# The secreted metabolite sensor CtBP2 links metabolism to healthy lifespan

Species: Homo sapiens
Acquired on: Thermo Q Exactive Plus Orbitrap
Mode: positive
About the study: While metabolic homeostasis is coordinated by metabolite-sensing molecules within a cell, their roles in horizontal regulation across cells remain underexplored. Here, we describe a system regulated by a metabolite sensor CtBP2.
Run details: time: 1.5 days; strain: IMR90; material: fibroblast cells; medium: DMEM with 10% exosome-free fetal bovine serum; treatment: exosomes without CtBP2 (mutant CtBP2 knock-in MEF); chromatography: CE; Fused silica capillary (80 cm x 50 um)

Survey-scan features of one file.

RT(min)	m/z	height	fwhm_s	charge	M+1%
5.43	90.091	4.1e4	2	-	-
5.43	246.156	5.1e4	2	-	-
5.43	123.581	3.6e4	2	-	-
5.43	117.576	2.8e4	3	-	-
5.44	234.145	1.1e5	3	1	10
5.44	168.979	4.6e4	9	-	-
5.44	87.080	3.9e4	17	-	-
5.44	231.613	1.7e4	2	2	25
5.44	180.979	1.3e4	9	-	-
5.47	218.138	1.6e4	9	-	-
5.47	624.033	1.6e4	10	-	-
5.48	74.096	7.3e4	82	1	6
5.48	667.086	2.5e4	8	1	17
5.48	141.091	1.4e4	5	-	-
5.48	99.044	1.3e4	18	-	-
5.50	243.109	5.6e4	3	-	-
5.50	265.194	6.0e4	2	2	19
5.50	69.113	4.6e4	8	-	-
5.50	644.010	1.7e4	9	1	19
5.50	122.058	1.2e4	3	-	-
5.51	118.086	1.1e5	10	-	-
5.51	136.589	4.5e4	3	-	-
5.51	131.081	1.3e4	3	-	-
5.52	73.065	4.5e4	11	-	-
5.54	262.151	5.4e4	3	1	11
5.54	131.579	3.2e4	2	-	-
5.54	141.091	1.4e4	5	-	-
5.56	161.128	7.3e4	2	-	-
5.56	261.155	4.2e4	2	-	-
5.56	170.005	2.3e4	3	-	-
5.56	243.108	2.2e4	2	-	-
5.57	292.197	8.4e4	3	1	10
5.57	116.070	3.4e4	3	-	-
5.57	130.097	3.2e4	2	-	-
5.57	523.342	3.1e4	2	-	-
5.57	158.092	2.2e4	3	-	-
5.57	113.060	1.3e4	6	-	-
5.57	175.367	1.3e4	2	-	-
5.58	177.134	1.2e5	3	1	5
5.58	123.594	1.0e5	3	-	-
5.58	161.139	9.4e4	3	1	8
5.58	201.073	7.5e4	2	-	-
5.58	145.145	6.4e4	3	1	12
5.58	130.134	5.5e4	4	1	6
5.58	104.071	5.1e4	3	-	-
5.58	573.256	4.7e4	3	-	-
5.58	246.181	4.5e4	3	1	13
5.58	147.149	4.4e4	4	-	-
5.58	159.124	3.3e4	3	-	-
5.58	144.113	3.0e4	4	-	-
5.58	252.109	2.5e4	3	-	-
5.58	200.574	2.2e4	2	-	-
5.58	400.141	2.0e4	3	-	-
5.58	136.061	1.8e4	2	-	-
5.58	270.119	1.3e4	3	-	-
5.58	128.118	1.3e4	3	-	-
5.58	80.066	1.3e4	3	-	-
5.58	146.129	1.3e4	3	-	-
5.59	150.058	7.5e4	3	1	4
5.59	248.160	3.2e4	4	-	-
5.59	124.584	2.3e4	2	-	-
5.59	214.118	1.9e4	3	-	-
5.59	132.958	1.9e4	8	-	-
5.59	124.096	1.5e4	3	-	-
5.59	262.223	1.2e4	3	-	-
5.60	163.107	5.3e4	3	-	-
5.60	119.019	1.9e4	5	1	16
5.60	278.218	1.7e4	3	-	-
5.61	104.107	1.4e5	4	1	6
5.61	137.029	4.4e4	5	1	9
5.61	175.144	3.6e4	3	1	9
5.61	151.045	1.3e4	4	1	14
5.62	255.145	3.7e4	2	-	-
5.62	128.076	2.1e4	2	-	-
5.62	123.014	1.6e4	5	-	-
5.63	168.979	2.8e4	8	-	-
5.63	276.166	2.7e4	2	-	-
5.64	289.161	4.0e4	3	1	8
5.66	138.089	6.9e4	3	-	-
5.66	257.124	5.7e4	3	-	-
5.66	258.145	1.5e4	2	-	-
5.67	69.113	4.1e4	6	-	-
5.67	136.953	1.4e4	7	-	-
5.67	644.010	1.4e4	7	-	-
5.68	137.597	1.2e5	2	-	-
5.68	274.187	4.1e4	2	-	-
5.68	667.087	1.8e4	6	1	23
5.68	151.097	1.7e4	3	-	-
5.68	138.099	1.5e4	2	-	-
5.69	130.602	1.1e5	2	-	-
5.69	276.166	2.0e4	2	-	-
5.69	138.587	1.6e4	2	-	-
5.69	218.138	1.3e4	7	-	-
5.69	344.142	1.2e4	5	2	34
5.69	229.099	1.1e5	7	3	25
5.69	343.646	7.1e4	8	1	5
5.69	270.119	2.0e4	2	-	-
5.70	227.125	1.0e5	2	-	-
5.70	275.171	3.4e4	2	1	12
5.70	735.087	3.2e4	2	-	-
5.71	118.086	1.1e5	11	-	-
5.71	100.087	9.5e4	3	-	-
5.71	116.082	8.3e4	2	-	-
5.71	98.071	5.1e4	3	-	-
5.71	115.069	3.9e4	2	-	-
5.71	131.104	2.5e4	4	-	-
5.71	224.128	2.0e4	21	-	-
5.71	194.117	1.7e4	22	-	-
5.71	86.096	1.4e4	4	-	-
5.72	260.196	6.2e4	6	1	16
5.72	151.769	4.4e4	2	-	-
5.72	160.570	4.2e4	2	-	-
5.72	83.060	3.4e4	2	-	-
5.72	189.159	2.0e4	3	-	-
5.72	156.286	2.0e4	3	-	-
5.72	112.087	1.3e4	2	-	-
5.73	111.092	1.2e5	2	1	8
5.73	126.102	6.1e4	3	-	-
5.73	158.092	6.0e4	3	-	-
5.73	142.097	4.1e4	3	-	-
5.73	125.071	3.9e4	3	-	-
5.73	95.060	2.3e4	2	-	-
5.73	127.086	2.3e4	3	-	-
5.73	161.128	1.5e4	3	-	-
5.73	109.076	1.3e4	3	-	-
5.74	262.139	4.8e4	3	-	-
5.74	137.029	3.4e4	5	-	-
5.75	91.058	7.4e4	2	1	10
5.75	137.068	6.0e4	2	-	-
5.75	72.044	1.9e4	2	-	-
5.75	137.066	1.3e4	3	-	-
5.75	137.074	7.4e4	3	-	-
5.75	137.052	2.9e4	2	-	-
5.75	110.096	2.6e4	3	-	-
5.75	94.065	2.4e4	2	-	-
5.75	137.089	2.0e4	2	-	-
5.75	137.090	1.8e4	2	-	-
5.76	277.165	6.0e4	2	1	15
5.76	108.081	5.4e4	3	1	7
5.76	129.576	4.7e4	2	-	-
5.76	279.181	3.3e4	2	-	-
5.76	269.160	3.3e4	3	-	-
5.76	132.138	2.7e4	3	-	-
5.76	155.081	2.2e4	3	-	-
5.76	132.958	2.2e4	6	-	-
5.76	98.096	2.0e4	3	-	-
5.76	152.092	1.9e4	3	-	-
5.76	171.076	1.7e4	3	-	-
5.76	137.066	1.7e4	3	-	-
5.76	252.207	1.6e4	3	-	-
5.76	140.764	1.4e4	3	-	-
5.76	127.123	1.4e4	3	-	-
5.76	187.107	1.3e4	3	-	-
5.76	100.112	1.2e4	3	-	-
5.76	137.018	1.2e4	3	-	-
5.76	165.100	1.2e4	4	-	-
5.77	124.075	1.2e5	2	1	6
5.77	138.581	9.1e4	3	-	-
5.77	116.143	7.9e4	3	1	6
5.77	159.112	7.6e4	3	1	8
5.77	137.074	2.9e4	3	-	-
5.77	173.128	2.0e4	3	-	-
5.77	171.112	1.9e4	3	-	-
5.77	144.115	1.6e4	3	-	-
5.77	173.092	1.6e4	3	-	-
5.78	147.594	7.2e4	3	-	-
5.78	129.138	3.3e4	6	-	-
5.78	294.180	3.2e4	2	1	13
5.78	148.096	1.4e4	2	-	-
5.79	144.605	1.4e5	3	-	-
5.79	276.155	1.1e5	3	1	10
5.80	175.119	8.7e4	5	-	-
5.80	764.138	2.5e4	3	1	23
5.81	123.055	6.1e4	3	-	-
5.81	145.107	2.8e4	3	-	-
5.81	288.202	5.8e4	3	1	12
5.81	204.134	3.4e4	3	-	-
5.81	131.573	3.4e4	3	-	-
5.82	285.119	4.4e4	3	1	13
5.82	142.097	4.2e4	6	1	10
5.82	290.145	4.1e4	2	1	10
5.82	167.013	3.4e4	45	-	-
5.82	147.149	2.1e4	8	-	-
5.82	161.139	1.5e4	8	-	-
5.83	125.071	8.8e4	2	1	7
5.83	129.102	6.1e4	3	-	-
5.83	127.086	4.6e4	3	1	6
5.83	284.135	2.9e4	2	-	-
5.83	143.063	2.2e4	3	-	-
5.83	189.134	1.7e4	3	-	-
5.86	304.161	5.8e4	2	1	11
5.87	152.584	5.8e4	2	2	10
5.87	143.579	2.2e4	3	-	-
5.87	161.597	1.8e4	3	-	-
5.88	350.537	1.4e4	3	3	49
5.89	150.969	1.2e5	13	-	-
5.89	137.029	3.8e4	12	1	13
5.91	271.103	7.5e4	3	1	13
5.91	285.119	3.6e4	3	1	11
5.91	113.060	1.3e4	13	-	-
